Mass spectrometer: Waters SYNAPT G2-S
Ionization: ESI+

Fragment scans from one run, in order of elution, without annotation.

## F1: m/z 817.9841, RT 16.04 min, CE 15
* 110.0724[65%]
* 120.0815[100%]
* 129.1017[64%]
* 136.0753[61%]
* 209.0938[31%]
* 568.9539[27%]
* 693.1633[29%]
* 711.6795[26%]
* 721.7783[70%]
* 726.0906[26%]
* 731.0025[35%]
* 734.9722[57%]
* 737.7901[72%]
* 737.9813[38%]
* 751.0498[26%]
* 760.3503[40%]
* 767.7028[43%]
* 769.1642[24%]
* 770.6276[31%]
* 779.8123[24%]
* 781.0294[25%]
* 781.5002[36%]
* 781.7800[26%]
* 782.2690[36%]
* 784.5350[33%]
* 786.5536[30%]
* 787.3079[25%]
* 795.9484[39%]
* 800.1970[27%]
* 802.5266[64%]
* 808.8418[55%]
* 810.8587[27%]
* 811.0026[29%]
* 811.7427[25%]
* 811.9976[43%]
* 816.2490[72%]

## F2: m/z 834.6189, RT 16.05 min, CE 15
* 110.0710[64%]
* 120.0802[40%]
* 129.0671[49%]
* 129.1038[54%]
* 136.0756[50%]
* 258.1418[35%]
* 517.2597[53%]
* 644.3236[37%]
* 692.8739[63%]
* 735.9384[49%]
* 738.6630[37%]
* 750.6849[98%]
* 760.7199[85%]
* 763.4290[34%]
* 770.0192[35%]
* 770.7303[42%]
* 781.9052[77%]
* 786.1869[35%]
* 788.7996[30%]
* 790.5500[66%]
* 792.4254[81%]
* 792.4807[100%]
* 801.7859[42%]
* 805.8756[84%]
* 812.9442[32%]
* 815.7738[38%]
* 816.1289[73%]
* 820.0283[54%]
* 820.3000[73%]
* 822.7047[86%]
* 825.4931[42%]
* 828.0462[42%]
* 830.1599[30%]
* 831.9489[44%]
* 831.9764[45%]
* 832.7498[64%]

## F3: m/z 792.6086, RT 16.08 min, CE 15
* 110.0721[73%]
* 120.0795[28%]
* 120.0828[60%]
* 128.8777[61%]
* 129.1031[100%]
* 136.0784[80%]
* 187.1436[29%]
* 195.0771[27%]
* 213.0869[25%]
* 228.0376[29%]
* 426.3249[24%]
* 620.9009[37%]
* 638.1028[24%]
* 644.7924[31%]
* 676.0386[25%]
* 702.8497[38%]
* 707.5550[29%]
* 718.6699[26%]
* 718.7994[24%]
* 720.8772[30%]
* 747.7611[35%]
* 749.8818[24%]
* 755.9333[34%]
* 757.7259[39%]
* 758.5221[23%]
* 758.8524[26%]
* 766.7760[71%]
* 767.8558[39%]
* 769.3926[28%]
* 769.8923[28%]
* 779.7095[24%]
* 779.8205[30%]
* 785.3537[33%]
* 788.2350[36%]
* 789.4197[25%]
* 789.8066[38%]

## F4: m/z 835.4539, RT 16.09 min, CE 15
* 120.0806[49%]
* 130.0508[77%]
* 136.0765[40%]
* 157.0421[69%]
* 209.0912[31%]
* 253.1751[38%]
* 376.1588[32%]
* 431.1938[32%]
* 615.6443[47%]
* 655.3557[33%]
* 670.1657[50%]
* 671.3434[31%]
* 688.6992[33%]
* 708.1060[41%]
* 747.2280[48%]
* 760.3937[58%]
* 763.8999[38%]
* 765.3746[34%]
* 765.8464[31%]
* 766.4922[34%]
* 774.7527[30%]
* 777.5980[43%]
* 777.8226[49%]
* 778.3923[49%]
* 790.5314[55%]
* 791.1382[87%]
* 792.1149[68%]
* 806.0195[37%]
* 806.5209[76%]
* 809.3828[31%]
* 827.5956[31%]
* 828.2841[40%]
* 829.1169[37%]
* 830.9238[100%]
* 831.6938[35%]
* 832.6552[39%]

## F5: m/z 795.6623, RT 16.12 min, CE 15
* 110.0695[63%]
* 129.1056[56%]
* 139.0312[55%]
* 165.0897[46%]
* 199.1202[62%]
* 203.1174[47%]
* 286.9625[44%]
* 298.1550[45%]
* 357.2123[53%]
* 499.2435[44%]
* 508.2430[46%]
* 531.5987[63%]
* 554.2414[44%]
* 592.1427[45%]
* 594.6295[45%]
* 597.6603[46%]
* 606.2903[82%]
* 610.3204[100%]
* 624.3017[50%]
* 638.6304[85%]
* 645.6801[67%]
* 670.6241[52%]
* 676.6320[46%]
* 682.7982[50%]
* 716.2603[50%]
* 731.7186[83%]
* 737.4538[46%]
* 738.9459[65%]
* 745.1138[72%]
* 749.5972[65%]
* 757.1134[46%]
* 763.3520[61%]
* 765.8912[52%]
* 769.0201[56%]
* 771.9247[77%]
* 786.6834[57%]

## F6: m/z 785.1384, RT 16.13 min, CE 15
* 130.1091[31%]
* 153.0661[45%]
* 171.1178[29%]
* 184.0742[40%]
* 186.0776[32%]
* 218.1173[31%]
* 241.1608[40%]
* 251.1088[39%]
* 348.1585[29%]
* 374.2414[30%]
* 386.0778[32%]
* 410.7213[30%]
* 416.2232[33%]
* 477.2412[34%]
* 521.9955[35%]
* 527.2339[33%]
* 564.7372[44%]
* 570.4548[33%]
* 576.2611[47%]
* 583.9809[100%]
* 600.5192[38%]
* 604.4594[30%]
* 615.6528[45%]
* 653.9756[34%]
* 660.2300[43%]
* 693.6852[42%]
* 696.1132[36%]
* 699.8845[35%]
* 707.8597[30%]
* 712.2210[31%]
* 714.3756[41%]
* 730.8342[31%]
* 742.3773[55%]
* 767.3229[36%]
* 774.3640[33%]
* 783.4927[36%]

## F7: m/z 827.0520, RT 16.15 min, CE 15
* 110.0725[38%]
* 120.0805[25%]
* 136.0754[41%]
* 139.9509[29%]
* 144.1346[45%]
* 172.1014[25%]
* 223.0960[25%]
* 408.0201[26%]
* 529.2680[33%]
* 627.7773[29%]
* 644.8647[56%]
* 645.4838[24%]
* 674.3398[37%]
* 685.5911[47%]
* 690.3944[29%]
* 716.3309[39%]
* 720.8884[38%]
* 736.5500[33%]
* 736.7153[59%]
* 751.3431[43%]
* 753.3083[27%]
* 758.0504[35%]
* 763.7974[32%]
* 777.3995[29%]
* 780.0408[32%]
* 790.4200[100%]
* 797.1159[83%]
* 799.6860[66%]
* 802.2399[28%]
* 803.8480[40%]
* 804.8473[78%]
* 805.3856[27%]
* 810.0073[70%]
* 816.5085[68%]
* 817.1442[88%]
* 825.1799[45%]

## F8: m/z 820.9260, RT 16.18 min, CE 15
* 136.0628[37%]
* 140.1042[19%]
* 181.8830[100%]
* 189.1039[24%]
* 205.1803[42%]
* 209.1071[20%]
* 366.1522[23%]
* 463.2425[30%]
* 475.4707[19%]
* 521.5634[19%]
* 542.0093[31%]
* 542.3298[25%]
* 543.2812[21%]
* 553.2294[18%]
* 557.3010[18%]
* 570.3098[25%]
* 573.4167[19%]
* 591.2867[34%]
* 608.3182[19%]
* 611.6174[29%]
* 626.2732[22%]
* 633.2787[28%]
* 635.3319[24%]
* 645.8244[22%]
* 654.1079[20%]
* 665.4073[19%]
* 695.7822[18%]
* 695.9550[19%]
* 719.8427[22%]
* 737.6267[19%]
* 745.5437[22%]
* 748.5812[22%]
* 760.3628[23%]
* 777.1865[22%]
* 780.3907[24%]
* 793.8780[18%]

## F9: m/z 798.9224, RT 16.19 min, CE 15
* 110.0720[74%]
* 129.1012[57%]
* 169.1351[33%]
* 247.0813[33%]
* 280.1219[32%]
* 320.1289[35%]
* 336.1945[33%]
* 390.2224[36%]
* 397.1712[41%]
* 410.6937[39%]
* 426.2139[54%]
* 464.9732[44%]
* 529.8743[69%]
* 556.5268[37%]
* 567.2894[35%]
* 614.5871[38%]
* 640.6371[92%]
* 667.3607[32%]
* 670.2803[36%]
* 685.8382[37%]
* 700.4806[60%]
* 711.3995[36%]
* 721.6265[89%]
* 723.7385[52%]
* 725.7650[54%]
* 726.6317[39%]
* 761.6292[100%]
* 767.7104[36%]
* 768.0376[60%]
* 768.0796[41%]
* 781.3961[74%]
* 783.2970[41%]
* 783.3632[40%]
* 784.3353[69%]
* 785.2379[50%]
* 795.6344[51%]

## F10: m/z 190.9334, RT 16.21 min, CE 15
* 102.8531[70%]
* 106.8677[20%]
* 107.0501[100%]
* 113.9640[15%]
* 132.9018[95%]
* 132.9088[26%]
* 132.9557[33%]
* 134.8912[33%]
* 134.8957[85%]
* 135.0459[48%]
* 136.8961[31%]
* 140.8338[28%]
* 147.0533[19%]
* 150.9111[15%]
* 152.9147[25%]
* 165.9974[34%]
* 185.8333[20%]

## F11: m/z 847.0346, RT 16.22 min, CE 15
* 146.9817[62%]
* 174.9500[69%]
* 195.0745[46%]
* 270.1120[58%]
* 329.1535[44%]
* 410.6708[50%]
* 432.0155[64%]
* 467.2262[43%]
* 477.7000[53%]
* 527.4882[43%]
* 538.6618[100%]
* 597.4922[78%]
* 614.9718[72%]
* 621.2597[80%]
* 672.5857[52%]
* 707.5300[60%]
* 716.6321[44%]
* 722.6248[49%]
* 733.0841[61%]
* 742.8758[48%]
* 748.8672[61%]
* 778.3077[62%]
* 780.5244[53%]
* 780.5533[47%]
* 780.9287[60%]
* 782.5732[55%]
* 789.9012[66%]
* 791.6090[47%]
* 792.4260[43%]
* 807.3964[90%]
* 808.1758[51%]
* 818.4009[43%]
* 826.6684[43%]
* 829.4733[53%]
* 834.4125[53%]
* 834.9075[86%]

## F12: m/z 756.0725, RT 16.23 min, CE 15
* 155.1198[10%]
* 171.1160[23%]
* 184.0733[100%]
* 260.1108[16%]
* 267.0448[11%]
* 323.8811[14%]
* 336.1207[13%]
* 380.1655[12%]
* 406.1080[22%]
* 412.7581[22%]
* 464.9878[12%]
* 470.7085[16%]
* 479.2298[19%]
* 500.1802[11%]
* 504.2181[23%]
* 504.4366[12%]
* 514.3450[14%]
* 550.7239[13%]
* 553.6624[13%]
* 555.1542[13%]
* 573.2873[12%]
* 599.1140[15%]
* 626.8271[11%]
* 644.3879[24%]
* 647.8513[24%]
* 648.6385[14%]
* 665.6604[25%]
* 666.5729[15%]
* 671.6815[19%]
* 672.4634[11%]
* 673.6238[20%]
* 675.3232[29%]
* 682.3636[17%]
* 695.6647[11%]
* 721.6078[11%]
* 749.8958[23%]

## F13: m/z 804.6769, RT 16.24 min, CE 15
* 110.0725[15%]
* 129.1061[16%]
* 136.1112[18%]
* 141.1044[13%]
* 184.0735[100%]
* 190.0982[13%]
* 290.9069[17%]
* 335.2061[14%]
* 413.6719[11%]
* 483.2331[17%]
* 492.3848[13%]
* 494.3317[19%]
* 550.1440[16%]
* 576.1414[20%]
* 596.2075[12%]
* 609.6322[15%]
* 621.5010[12%]
* 623.5543[15%]
* 650.5954[17%]
* 664.4875[25%]
* 684.1425[13%]
* 701.8276[13%]
* 708.0172[11%]
* 709.6277[11%]
* 712.3500[21%]
* 715.1908[14%]
* 750.7762[13%]
* 762.3967[17%]
* 772.7618[16%]
* 775.8807[13%]
* 783.3812[20%]
* 790.0457[18%]
* 793.6192[12%]
* 796.3985[11%]
* 798.8609[13%]
* 801.6126[17%]

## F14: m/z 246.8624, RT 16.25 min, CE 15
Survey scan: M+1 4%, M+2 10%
* 100.9305[4%]
* 116.9100[4%]
* 132.1678[8%]
* 132.9012[17%]
* 132.9058[19%]
* 132.9181[10%]
* 133.9050[8%]
* 138.0134[3%]
* 138.1157[6%]
* 140.9118[5%]
* 144.9120[3%]
* 144.9164[13%]
* 145.8763[3%]
* 147.9106[6%]
* 149.9068[100%]
* 150.9027[4%]
* 150.9128[12%]
* 150.9187[7%]
* 156.8866[4%]
* 156.9032[6%]
* 167.9177[32%]
* 169.9249[5%]
* 172.9208[4%]
* 177.0665[3%]
* 185.8352[3%]
* 186.0929[3%]
* 186.1127[8%]
* 186.8804[3%]
* 186.9250[3%]
* 187.0892[8%]
* 187.9485[3%]
* 188.9077[11%]
* 190.9343[23%]
* 205.1146[3%]
* 209.2672[3%]
* 225.0425[3%]

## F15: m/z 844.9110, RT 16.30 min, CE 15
* 126.0693[68%]
* 128.9298[42%]
* 176.0623[59%]
* 177.0761[38%]
* 258.9993[42%]
* 265.2405[41%]
* 294.0462[39%]
* 311.2149[83%]
* 312.0508[85%]
* 345.9547[62%]
* 438.1615[52%]
* 443.2081[38%]
* 465.2401[61%]
* 480.5174[36%]
* 490.2389[42%]
* 547.1883[39%]
* 560.8734[95%]
* 568.0981[39%]
* 576.7361[38%]
* 623.2801[41%]
* 673.5327[55%]
* 686.6290[44%]
* 708.2642[42%]
* 711.3533[50%]
* 716.5650[44%]
* 730.1793[38%]
* 732.6337[50%]
* 740.6424[47%]
* 747.0310[38%]
* 747.3978[94%]
* 777.6138[100%]
* 795.3137[56%]
* 804.9308[48%]
* 812.9912[61%]
* 828.1111[41%]
* 840.9247[42%]

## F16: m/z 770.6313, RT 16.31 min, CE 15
* 140.0682[29%]
* 147.0725[49%]
* 209.1052[30%]
* 247.1069[36%]
* 248.1475[32%]
* 252.2904[100%]
* 299.1491[42%]
* 328.0876[34%]
* 410.8428[42%]
* 447.2101[27%]
* 448.6686[61%]
* 462.2833[34%]
* 486.1900[32%]
* 499.7206[36%]
* 520.5659[52%]
* 531.3270[28%]
* 541.0435[47%]
* 561.6180[31%]
* 588.6812[28%]
* 589.6160[42%]
* 601.6454[39%]
* 609.3735[38%]
* 611.0814[31%]
* 631.9893[33%]
* 647.8375[29%]
* 653.2333[42%]
* 667.9844[26%]
* 683.7686[37%]
* 687.7529[33%]
* 706.5791[38%]
* 707.3599[30%]
* 723.3412[29%]
* 725.5588[34%]
* 726.2421[52%]
* 726.4599[37%]
* 752.6062[52%]

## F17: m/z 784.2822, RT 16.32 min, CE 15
* 110.0744[25%]
* 129.1028[34%]
* 143.0824[28%]
* 185.0718[30%]
* 190.9463[53%]
* 227.2839[25%]
* 244.7516[24%]
* 258.8507[27%]
* 311.0046[24%]
* 329.1021[35%]
* 330.1723[41%]
* 353.8367[31%]
* 396.0955[28%]
* 411.2356[37%]
* 414.6932[69%]
* 461.2028[51%]
* 486.7035[39%]
* 488.8599[46%]
* 527.2754[37%]
* 538.2910[28%]
* 539.7123[47%]
* 555.7576[100%]
* 574.6492[29%]
* 590.0419[33%]
* 590.2931[34%]
* 592.0016[31%]
* 640.5957[36%]
* 649.2740[42%]
* 656.5949[30%]
* 689.6561[30%]
* 697.2072[37%]
* 737.6003[29%]
* 739.6196[25%]
* 739.6566[45%]
* 749.8545[25%]
* 761.8297[70%]

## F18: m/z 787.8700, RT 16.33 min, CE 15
* 109.1060[53%]
* 125.1157[81%]
* 136.0626[38%]
* 168.1223[47%]
* 247.0777[59%]
* 274.8250[64%]
* 337.2054[64%]
* 378.7846[100%]
* 397.1882[59%]
* 416.7390[40%]
* 445.2167[50%]
* 477.0967[48%]
* 486.7563[38%]
* 499.7500[36%]
* 513.6862[62%]
* 514.1439[33%]
* 539.7109[38%]
* 559.1923[69%]
* 564.8112[67%]
* 589.7350[33%]
* 606.7119[34%]
* 609.8881[71%]
* 613.6882[45%]
* 655.6076[34%]
* 656.6114[36%]
* 673.6223[53%]
* 674.5300[40%]
* 683.7592[59%]
* 687.2740[34%]
* 687.7746[79%]
* 703.8417[79%]
* 719.5649[93%]
* 726.6071[41%]
* 726.6461[33%]
* 768.9585[71%]
* 777.3257[91%]

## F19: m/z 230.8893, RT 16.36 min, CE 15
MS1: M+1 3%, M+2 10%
* 112.8924[3%]
* 114.9180[2%]
* 124.0880[3%]
* 130.9072[12%]
* 132.0832[6%]
* 132.9032[100%]
* 132.9888[7%]
* 133.9033[9%]
* 134.8906[5%]
* 136.9703[6%]
* 146.9923[4%]
* 148.9064[3%]
* 149.9075[50%]
* 150.9098[8%]
* 150.9161[28%]
* 151.8664[4%]
* 152.9121[3%]
* 159.8994[5%]
* 165.0347[3%]
* 165.9305[3%]
* 166.0555[4%]
* 167.1811[3%]
* 167.9183[10%]
* 168.9221[3%]
* 169.9189[5%]
* 172.9368[5%]
* 175.0859[5%]
* 175.8724[5%]
* 175.9158[3%]
* 182.9114[3%]
* 189.8742[3%]
* 190.9355[4%]
* 191.9399[3%]
* 194.9399[4%]
* 220.8259[5%]
* 221.8345[3%]

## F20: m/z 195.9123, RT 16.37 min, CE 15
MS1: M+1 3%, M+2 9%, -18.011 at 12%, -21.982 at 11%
* 120.9527[100%]
* 121.9518[17%]
* 154.8821[16%]
* 156.8898[14%]
* 172.8935[13%]

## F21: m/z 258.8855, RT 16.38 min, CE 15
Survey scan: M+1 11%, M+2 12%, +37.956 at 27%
* 100.9331[10%]
* 111.8723[18%]
* 111.8910[100%]
* 112.0579[12%]
* 113.9121[52%]
* 114.0652[12%]
* 114.8776[8%]
* 114.9616[13%]
* 117.9624[18%]
* 127.0433[12%]
* 127.8792[9%]
* 129.8796[16%]
* 129.9048[50%]
* 136.9360[22%]
* 139.8671[22%]
* 157.8958[25%]
* 157.8996[21%]
* 158.1041[10%]
* 159.9050[19%]
* 172.2045[9%]
* 172.8616[22%]
* 175.8618[15%]
* 181.9184[49%]
* 182.8808[10%]
* 182.9340[18%]
* 182.9723[12%]
* 186.9103[16%]
* 189.8681[10%]
* 191.0009[9%]
* 195.8989[12%]
* 196.8935[23%]
* 198.9299[11%]
* 200.9132[10%]
* 213.9630[18%]
* 229.8747[9%]
* 250.8242[14%]

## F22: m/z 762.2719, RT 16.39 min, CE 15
* 120.0800[28%]
* 164.9280[28%]
* 221.0887[32%]
* 296.1056[38%]
* 308.8688[33%]
* 330.0301[21%]
* 334.1203[30%]
* 344.3283[35%]
* 410.7110[33%]
* 410.8193[100%]
* 414.1198[37%]
* 434.1986[27%]
* 439.6857[24%]
* 451.7432[20%]
* 490.6916[36%]
* 534.2161[52%]
* 543.6595[24%]
* 550.6596[38%]
* 558.7761[22%]
* 574.6653[26%]
* 583.5967[21%]
* 602.6213[30%]
* 613.6774[27%]
* 615.0914[41%]
* 616.6642[30%]
* 624.0416[23%]
* 646.2601[38%]
* 661.7347[28%]
* 664.2914[28%]
* 671.1529[23%]
* 672.6698[21%]
* 680.5833[36%]
* 693.3743[22%]
* 694.2381[21%]
* 722.9269[23%]
* 747.5730[24%]

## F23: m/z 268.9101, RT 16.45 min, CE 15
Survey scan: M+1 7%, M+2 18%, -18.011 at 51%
* 112.8971[75%]
* 114.0915[29%]
* 120.9574[100%]
* 128.8954[38%]
* 132.9049[18%]
* 134.9037[27%]
* 135.0054[22%]
* 138.8825[19%]
* 139.8650[23%]
* 140.8776[26%]
* 144.9292[28%]
* 148.9191[21%]
* 149.9259[27%]
* 156.8919[56%]
* 156.9011[16%]
* 156.9251[42%]
* 167.8722[61%]
* 171.8572[36%]
* 174.8995[40%]
* 178.8934[27%]
* 178.9035[30%]
* 179.9242[42%]
* 184.8603[23%]
* 187.8528[35%]
* 189.8689[37%]
* 194.8679[52%]
* 199.9489[24%]
* 208.9398[38%]
* 210.8800[34%]
* 210.8858[69%]
* 210.8986[19%]
* 212.8727[36%]
* 213.8713[71%]
* 222.0429[22%]
* 231.8599[20%]
* 251.2452[23%]

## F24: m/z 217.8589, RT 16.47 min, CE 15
* 111.8921[100%]
* 130.9102[58%]
* 132.9100[94%]
* 138.9637[39%]
* 141.0087[64%]
* 150.9160[75%]
* 164.9350[94%]
* 170.0296[44%]
* 202.0804[72%]

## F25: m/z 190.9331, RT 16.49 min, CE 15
* 107.0465[61%]
* 107.0511[41%]
* 108.9637[28%]
* 132.0816[17%]
* 132.9042[100%]
* 135.0485[18%]
* 135.0739[26%]
* 150.9113[62%]
* 150.9180[25%]
* 150.9438[34%]
* 152.9023[19%]
* 154.1975[22%]
* 163.0555[24%]

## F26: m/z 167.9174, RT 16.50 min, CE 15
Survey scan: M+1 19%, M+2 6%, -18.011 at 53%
* 112.9546[8%]
* 114.8191[100%]
* 130.1488[8%]
* 152.2075[7%]
* 152.9012[11%]

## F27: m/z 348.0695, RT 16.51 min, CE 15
* 132.9011[5%]
* 136.0614[14%]
* 136.0657[6%]
* 137.0573[4%]
* 156.8906[3%]
* 157.8950[3%]
* 157.9037[6%]
* 169.8457[3%]
* 174.8990[4%]
* 184.8293[4%]
* 194.8866[3%]
* 202.8377[8%]
* 204.8342[100%]
* 205.2208[3%]
* 205.8365[8%]
* 206.8334[3%]
* 209.8236[3%]
* 211.7960[3%]
* 221.8262[4%]
* 222.8419[8%]
* 223.8401[3%]
* 229.8239[3%]
* 249.8336[10%]
* 262.8144[5%]
* 263.8904[3%]
* 264.8841[4%]
* 266.8331[18%]
* 268.8264[4%]
* 270.8900[4%]
* 275.8205[3%]
* 279.8021[5%]
* 279.8175[4%]
* 284.8459[6%]
* 290.8339[4%]
* 306.8122[5%]
* 311.8307[3%]

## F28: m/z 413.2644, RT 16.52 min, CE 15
* 123.1507[68%]
* 128.8951[39%]
* 208.9559[42%]
* 214.0590[27%]
* 221.7981[27%]
* 234.8318[28%]
* 238.2773[26%]
* 242.8378[34%]
* 245.7702[38%]
* 245.7809[26%]
* 245.7981[26%]
* 249.8338[86%]
* 251.8415[26%]
* 252.8047[37%]
* 257.8250[33%]
* 265.8018[48%]
* 265.8092[100%]
* 266.2910[25%]
* 266.8123[55%]
* 267.8169[38%]
* 281.8078[36%]
* 283.8252[32%]
* 300.2872[27%]
* 302.7817[38%]
* 309.7879[34%]
* 322.1951[36%]
* 327.8071[47%]
* 329.7931[47%]
* 338.8356[31%]
* 339.8354[29%]
* 340.2363[35%]
* 351.7652[39%]
* 351.8048[37%]
* 355.8020[80%]
* 386.7691[26%]
* 413.2601[69%]

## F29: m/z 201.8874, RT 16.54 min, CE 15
* 114.9570[18%]
* 118.0423[15%]
* 128.9075[20%]
* 131.1320[100%]
* 131.1530[26%]
* 132.9884[21%]
* 134.1471[11%]
* 138.8975[22%]
* 141.8629[17%]
* 142.8734[11%]
* 157.0750[25%]
* 177.1917[14%]
* 184.2061[12%]

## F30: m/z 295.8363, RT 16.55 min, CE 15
* 109.8739[19%]
* 111.8707[20%]
* 115.9596[13%]
* 127.8631[29%]
* 129.8794[33%]
* 131.0354[14%]
* 140.9193[13%]
* 164.8319[16%]
* 169.8636[15%]
* 169.8823[15%]
* 171.8521[37%]
* 171.8592[100%]
* 172.1572[25%]
* 173.8533[14%]
* 176.8870[13%]
* 181.8594[15%]
* 189.8702[26%]
* 193.0950[15%]
* 204.8393[11%]
* 205.8867[17%]
* 209.8723[13%]
* 210.8859[21%]
* 212.8296[13%]
* 217.0372[13%]
* 217.8666[50%]
* 218.8629[15%]
* 234.8687[12%]
* 235.8552[14%]
* 239.8725[13%]
* 244.2390[11%]
* 251.8727[11%]
* 253.2481[21%]
* 253.9790[19%]
* 254.8503[20%]
* 260.8484[12%]
* 282.6895[19%]
